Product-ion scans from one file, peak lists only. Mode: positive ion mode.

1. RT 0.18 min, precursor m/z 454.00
strong (>30%): 380.0808 393.0773 408.0509 426.0399 436.0262 437.0192
medium (5-30%): 209.9283 266.0014 269.0138 295.0153 307.0437 313.0287 375.0771 406.0517

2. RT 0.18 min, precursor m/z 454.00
strong (>30%): 380.0849 393.0800 408.0534 426.0413 436.0256 437.0142
medium (5-30%): 209.9300 266.0037 269.0167 295.0168 307.0420 313.0290 375.0789 406.0510

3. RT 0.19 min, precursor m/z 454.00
strong (>30%): 380.0849 393.0800 408.0534 426.0413 436.0256 437.0143
medium (5-30%): 209.9300 266.0037 269.0167 295.0168 307.0420 313.0290 375.0790 406.0510

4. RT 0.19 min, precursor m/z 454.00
strong (>30%): 380.0861 393.0813 408.0543 426.0458 436.0258 437.0154
medium (5-30%): 209.9331 266.0046 269.0163 295.0184 307.0425 313.0316 375.0794 406.0516

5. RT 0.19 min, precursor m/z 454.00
strong (>30%): 269.0204 380.0838 393.0812 408.0514 426.0433 436.0231 437.0209
medium (5-30%): 209.9289 266.0066 295.0189 307.0471 313.0307 375.0790 406.0549

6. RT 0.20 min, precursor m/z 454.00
strong (>30%): 269.0204 380.0838 393.0812 408.0513 426.0432 436.0231 437.0208
medium (5-30%): 209.9289 266.0065 295.0189 307.0470 313.0307 375.0790 406.0548

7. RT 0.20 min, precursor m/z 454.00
strong (>30%): 269.0222 380.0838 393.0812 408.0526 426.0449 436.0251 437.0239
medium (5-30%): 209.9330 266.0098 295.0211 307.0500 313.0307 375.0807 406.0572

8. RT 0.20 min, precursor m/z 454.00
strong (>30%): 380.0785 393.0798 408.0473 426.0405 436.0230 437.0211
medium (5-30%): 209.9309 266.0053 269.0283 295.0154 307.0486 313.0267 375.0775 406.0594

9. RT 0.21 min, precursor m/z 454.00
strong (>30%): 380.0772 393.0762 408.0468 426.0385 436.0257 437.0195
medium (5-30%): 209.9303 266.0013 269.0238 295.0140 307.0479 313.0259 375.0731 406.0576

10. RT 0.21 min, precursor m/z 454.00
strong (>30%): 380.0725 393.0714 408.0423 426.0346 436.0182 437.0109
medium (5-30%): 209.9261 265.9988 269.0235 295.0081 307.0445 313.0200 375.0676 406.0540

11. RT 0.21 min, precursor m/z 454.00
strong (>30%): 380.0707 393.0699 408.0397 426.0361 436.0185 437.0132
medium (5-30%): 209.9243 265.9985 269.0204 295.0044 307.0404 313.0183 375.0706 406.0502

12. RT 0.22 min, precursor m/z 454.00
strong (>30%): 380.0707 393.0699 408.0397 426.0361 436.0185 437.0132
medium (5-30%): 209.9243 265.9985 269.0204 295.0044 307.0404 313.0183 375.0706 406.0502

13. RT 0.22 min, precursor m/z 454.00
strong (>30%): 380.0688 393.0695 408.0393 426.0365 436.0186 437.0110
medium (5-30%): 209.9248 265.9967 269.0194 295.0054 307.0416 313.0142 375.0695 406.0534

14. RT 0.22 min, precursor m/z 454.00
strong (>30%): 380.0688 393.0695 408.0393 426.0365 436.0186 437.0110
medium (5-30%): 209.9248 265.9967 269.0194 295.0054 307.0416 313.0142 375.0695 406.0534

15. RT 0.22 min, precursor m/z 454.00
strong (>30%): 380.0752 393.0726 408.0449 426.0438 436.0216 437.0301
medium (5-30%): 209.9278 253.9724 266.0006 269.0223 295.0084 313.0220 375.0702 406.0574

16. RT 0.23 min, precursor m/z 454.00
strong (>30%): 380.0814 393.0781 408.0516 426.0504 436.0261 437.0328
medium (5-30%): 209.9351 266.0031 269.0260 295.0102 307.0482 313.0266 375.0765 406.0572

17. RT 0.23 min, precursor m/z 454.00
strong (>30%): 380.0802 393.0772 408.0504 426.0440 436.0256 437.0324
medium (5-30%): 209.9342 265.9983 269.0210 295.0077 307.0471 313.0232 375.0729 406.0572

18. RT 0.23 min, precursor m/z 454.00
strong (>30%): 380.0865 393.0785 408.0525 426.0438 436.0270 437.0298
medium (5-30%): 209.9340 265.9999 269.0260 295.0063 307.0457 313.0237 375.0752 406.0572

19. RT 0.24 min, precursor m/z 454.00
strong (>30%): 380.0851 393.0726 408.0454 426.0425 436.0231 437.0097
medium (5-30%): 209.9333 265.9968 269.0217 295.0067 307.0406 313.0215 375.0667 406.0536

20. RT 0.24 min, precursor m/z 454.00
strong (>30%): 380.0829 393.0695 408.0447 426.0380 436.0222 437.0087
medium (5-30%): 209.9324 253.9678 265.9986 269.0188 295.0040 313.0212 375.0643 406.0513

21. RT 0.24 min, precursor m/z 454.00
strong (>30%): 269.0190 380.0794 393.0669 408.0455 426.0334 436.0190 437.0240
medium (5-30%): 209.9259 265.9925 295.0031 307.0395 313.0135 375.0630 406.0445

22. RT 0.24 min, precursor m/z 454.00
strong (>30%): 269.0202 380.0832 393.0656 408.0427 426.0404 436.0212 437.0068
medium (5-30%): 209.9270 265.9925 295.0073 307.0424 313.0187 375.0696 406.0435

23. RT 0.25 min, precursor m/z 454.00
strong (>30%): 269.0202 380.0834 393.0656 408.0427 426.0404 436.0212 437.0068
medium (5-30%): 209.9270 265.9925 295.0073 307.0424 313.0187 375.0696 406.0435

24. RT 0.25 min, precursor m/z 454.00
strong (>30%): 269.0202 380.0834 393.0656 408.0427 426.0404 436.0212 437.0068
medium (5-30%): 209.9270 265.9925 295.0073 307.0424 313.0187 375.0696 406.0435

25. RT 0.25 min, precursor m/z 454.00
strong (>30%): 269.0202 380.0834 393.0656 408.0427 426.0404 436.0212 437.0068
medium (5-30%): 209.9270 265.9925 295.0073 307.0424 313.0187 375.0696 406.0435

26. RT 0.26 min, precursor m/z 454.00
strong (>30%): 269.0202 380.0834 393.0655 408.0427 426.0404 436.0212 437.0068
medium (5-30%): 209.9270 265.9925 295.0072 307.0424 313.0187 375.0696 406.0435

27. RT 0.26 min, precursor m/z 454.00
strong (>30%): 269.0202 380.0834 393.0655 408.0427 426.0404 436.0212 437.0068
medium (5-30%): 209.9270 265.9925 295.0072 307.0424 313.0187 375.0696 406.0435

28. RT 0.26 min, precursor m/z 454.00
strong (>30%): 380.0794 393.0708 408.0411 426.0447 436.0171 437.0253
medium (5-30%): 209.9286 265.9927 269.0221 295.0100 307.0437 313.0164 375.0692 406.0411

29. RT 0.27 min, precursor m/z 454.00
strong (>30%): 380.0794 393.0708 408.0411 426.0447 436.0171 437.0253
medium (5-30%): 209.9286 265.9927 269.0221 295.0100 307.0437 313.0164 375.0692 406.0411

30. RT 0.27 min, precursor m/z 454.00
strong (>30%): 380.0829 393.0738 408.0479 426.0556 436.0245 437.0304
medium (5-30%): 209.9374 265.9965 269.0205 295.0133 307.0463 313.0215 375.0746 406.0490

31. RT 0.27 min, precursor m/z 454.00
strong (>30%): 380.0851 393.0780 408.0477 426.0590 436.0282 437.0029
medium (5-30%): 209.9383 265.9955 269.0231 295.0170 307.0530 313.0277 375.0766 406.0465

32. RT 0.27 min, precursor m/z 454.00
strong (>30%): 380.0851 393.0780 408.0477 426.0590 436.0282 437.0029
medium (5-30%): 209.9383 265.9955 269.0231 295.0170 307.0530 313.0277 375.0766 406.0465

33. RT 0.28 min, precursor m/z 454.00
strong (>30%): 380.0891 393.0810 408.0538 426.0612 436.0289 437.0242
medium (5-30%): 209.9450 253.9881 266.0020 269.0300 295.0181 307.0528 313.0281 406.0494

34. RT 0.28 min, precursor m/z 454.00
strong (>30%): 380.0891 393.0810 408.0538 426.0612 436.0289 437.0242
medium (5-30%): 209.9450 253.9881 266.0020 269.0300 295.0181 307.0528 313.0281 406.0494

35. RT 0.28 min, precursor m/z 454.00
strong (>30%): 380.0836 393.0766 408.0529 426.0540 436.0271 437.0223
medium (5-30%): 209.9369 266.0051 269.0235 295.0174 307.0482 313.0248 375.0737 406.0453

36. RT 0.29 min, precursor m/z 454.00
strong (>30%): 380.0871 393.0809 408.0543 426.0551 436.0299 437.0208
medium (5-30%): 209.9385 253.9903 266.0031 269.0226 295.0158 313.0267 375.0766 406.0466

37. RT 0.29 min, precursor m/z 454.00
strong (>30%): 380.0801 393.0772 408.0502 426.0477 436.0245 437.0158
medium (5-30%): 209.9316 253.9848 265.9987 269.0106 295.0110 313.0205 375.0681 406.0457

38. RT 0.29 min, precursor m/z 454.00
strong (>30%): 380.0875 393.0750 408.0521 426.0507 436.0262 437.0122
medium (5-30%): 209.9432 253.9876 265.9962 269.0135 295.0139 313.0261 375.0685 406.0450

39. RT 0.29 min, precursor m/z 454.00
strong (>30%): 380.0926 393.0769 408.0531 426.0551 436.0301 437.0152
medium (5-30%): 209.9411 253.9887 266.0001 269.0140 295.0218 313.0305 375.0757 406.0522

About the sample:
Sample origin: Xenorhabdus nematophila
Instrument: LTQ Velos
Study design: Siderophores (desferrioxamines) were collected from Xenorhabdus nematophila and analysed by LC-MS/MS for molecular networking. The runs appear to be HPLC fractions of culture extracts, with no defined treatment groups.
Sample: method: LTQ Velos LC-MS/MS
Title: desferrioxamine Xenorhabdus
MassIVE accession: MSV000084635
